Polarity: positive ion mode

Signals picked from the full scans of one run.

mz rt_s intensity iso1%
143.960 6 1.9e1 -
258.893 8 1.4e1 -
107.951 11 1.0e1 -
143.964 12 2.9e1 -
145.935 12 2.8e1 -
142.964 12 1.5e1 -
114.972 14 1.5e1 -
118.949 14 1.4e1 -
135.949 14 1.4e1 -
117.936 16 2.5e1 -
241.893 18 1.2e1 -
182.979 18 1.0e1 -
107.948 19 1.0e1 -
128.954 20 4.4e1 -
158.009 21 1.2e1 -
163.942 22 1.2e1 -
135.951 24 2.0e1 -
112.960 24 1.3e1 -
117.937 24 2.3e1 -
130.013 25 9.1e0 -
143.968 26 2.4e1 -
142.966 26 1.5e1 -
145.935 27 2.6e1 -
143.963 28 3.1e1 -
112.958 29 1.1e1 -
186.964 30 2.5e1 -
117.939 32 2.3e1 -
182.993 32 1.0e1 -
107.954 32 1.2e1 -
114.970 33 1.2e1 -
112.959 34 1.1e1 -
128.957 34 3.7e1 -
186.961 35 2.7e1 -
241.887 35 1.3e1 -
149.961 38 1.0e1 -
135.953 39 1.7e1 -
142.964 39 1.3e1 -
118.949 40 1.8e1 -
146.170 41 2.7e1 -
123.045 42 3.3e1 -
100.027 42 4.2e1 -
244.877 42 3.8e1 -
674.825 42 3.6e1 -
110.266 42 2.1e1 -
682.819 42 1.7e1 -
616.867 42 1.1e1 -
331.859 42 1.1e1 -
367.870 42 1.1e1 -
498.916 43 3.1e1 -
105.005 43 3.0e1 -
242.003 43 3.0e1 -
302.907 43 1.6e1 -
684.812 43 1.4e1 -
215.921 43 4.2e1 -
133.002 43 3.2e1 -
130.020 43 2.4e1 -
233.934 43 1.3e1 -
216.916 43 1.0e1 -
222.911 44 2.9e1 -
262.884 44 9.1e0 -
151.956 44 1.4e1 -
474.821 45 3.0e1 -
1554.292 46 4.1e1 -
1184.489 46 3.7e1 -
956.549 47 5.0e1 -
913.570 47 4.6e1 91
1100.516 47 4.5e1 -
1453.344 47 3.8e1 -
866.612 47 3.7e1 -
1199.447 47 5.0e1 -
1209.446 47 4.8e1 -
1290.396 47 4.7e1 -
1080.502 47 4.3e1 -
1418.345 47 4.2e1 -
1252.424 47 3.9e1 -
1378.359 47 3.7e1 -
1385.349 48 3.7e1 -
544.745 50 2.7e1 -
258.112 51 4.9e1 -
131.057 51 3.5e1 -
483.959 51 2.3e1 -
118.088 52 4.4e1 -
203.055 52 2.3e1 -
249.041 53 4.4e1 -
130.973 54 1.6e1 -
247.048 55 3.7e1 -
1407.947 56 2.7e1 -
696.228 56 4.5e1 -
109.031 56 4.4e1 -
1189.430 56 4.2e1 -
1750.050 56 3.9e1 -
652.237 56 3.7e1 -
161.098 56 3.5e1 -
1409.433 56 2.6e1 -
115.039 56 1.9e1 -
152.061 57 3.3e1 -
1126.312 57 3.1e1 -
133.062 57 2.8e1 -
115.043 57 2.4e1 -
514.129 57 5.0e1 -
